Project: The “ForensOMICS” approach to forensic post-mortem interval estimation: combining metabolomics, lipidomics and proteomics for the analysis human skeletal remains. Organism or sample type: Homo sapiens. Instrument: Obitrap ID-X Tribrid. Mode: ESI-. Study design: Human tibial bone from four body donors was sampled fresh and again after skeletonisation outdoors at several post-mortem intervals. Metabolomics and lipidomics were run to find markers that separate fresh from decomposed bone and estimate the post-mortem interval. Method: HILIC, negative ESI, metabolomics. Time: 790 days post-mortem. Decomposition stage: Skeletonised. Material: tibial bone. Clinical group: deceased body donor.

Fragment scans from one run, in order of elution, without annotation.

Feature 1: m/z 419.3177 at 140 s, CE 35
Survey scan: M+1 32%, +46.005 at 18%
375.2730 = 434
357.2815 = 365
347.1990 = 147
148.1712 = 140
102.9049 = 153
89.0239 = 999
74.9372 = 167

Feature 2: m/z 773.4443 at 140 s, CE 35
595.3860 = 714
568.2217 = 713
255.8241 = 678
233.9135 = 593
179.9095 = 593
171.1255 = 518
158.9747 = 999
152.9359 = 517
141.1704 = 467
101.9326 = 551
100.9328 = 852
95.9623 = 330

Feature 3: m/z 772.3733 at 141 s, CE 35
594.3823 = 999
462.2826 = 292
445.0573 = 285
382.0370 = 310
333.8088 = 287
329.1296 = 291
180.0540 = 255
177.8992 = 320
158.9743 = 389
128.9550 = 188
115.9199 = 268
100.9330 = 622

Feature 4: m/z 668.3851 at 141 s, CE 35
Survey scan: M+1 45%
637.3219 = 271
622.3797 = 999
614.7164 = 329
599.8306 = 282
547.2513 = 298
475.0401 = 322
202.2224 = 280
106.8887 = 261
92.8576 = 285

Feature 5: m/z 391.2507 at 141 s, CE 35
391.2505 = 275
385.1105 = 115
353.2470 = 141
283.2629 = 378
254.9155 = 714
241.1534 = 107
186.9376 = 204
186.9284 = 999
147.1615 = 104

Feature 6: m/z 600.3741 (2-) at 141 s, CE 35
554.3685 = 228
535.8909 = 161
519.9609 = 175
506.9278 = 146
480.2983 = 163
309.3640 = 133
256.9160 = 125
239.4139 = 151
220.9446 = 126
204.1551 = 140
173.4078 = 999
169.6056 = 140
147.3335 = 185
147.3246 = 269
147.3152 = 608
147.3049 = 385
147.2961 = 274
147.2876 = 158

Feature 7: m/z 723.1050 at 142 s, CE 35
709.1549 = 999
425.3893 = 851
399.0383 = 839
304.3053 = 802
268.8911 = 796
184.8836 = 695
167.0018 = 773

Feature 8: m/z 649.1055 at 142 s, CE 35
620.8281 = 998
568.7845 = 903
551.6876 = 874
537.0197 = 946
417.7126 = 999
331.2929 = 865
316.2573 = 874
289.8053 = 856
199.1092 = 936
100.0502 = 836

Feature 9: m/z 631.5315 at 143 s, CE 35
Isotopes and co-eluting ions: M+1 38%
594.1412 = 332
467.0316 = 246
327.6893 = 300
299.2579 = 999
287.1328 = 261
264.1121 = 247

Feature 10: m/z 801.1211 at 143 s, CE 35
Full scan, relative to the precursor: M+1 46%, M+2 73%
601.3586 = 999
551.9108 = 961
129.0191 = 631
112.9851 = 914

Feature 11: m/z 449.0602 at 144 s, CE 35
400.9415 = 238
334.2708 = 290
312.8746 = 404
298.7600 = 267
244.8868 = 369
230.9835 = 243
227.0036 = 985
225.0068 = 999
212.8612 = 285
202.9476 = 252
186.9283 = 299
176.8995 = 314
146.1934 = 256
133.0060 = 243

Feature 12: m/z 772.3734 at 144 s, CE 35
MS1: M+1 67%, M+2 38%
720.7365 = 435
594.3781 = 648
484.1112 = 369
464.1624 = 477
402.2004 = 493
321.1985 = 511
290.9917 = 344
270.0352 = 429
254.9685 = 359
158.9745 = 999
158.1922 = 343
150.0729 = 307
129.1147 = 248
126.0427 = 241
115.9198 = 502
107.0770 = 203
100.9328 = 480
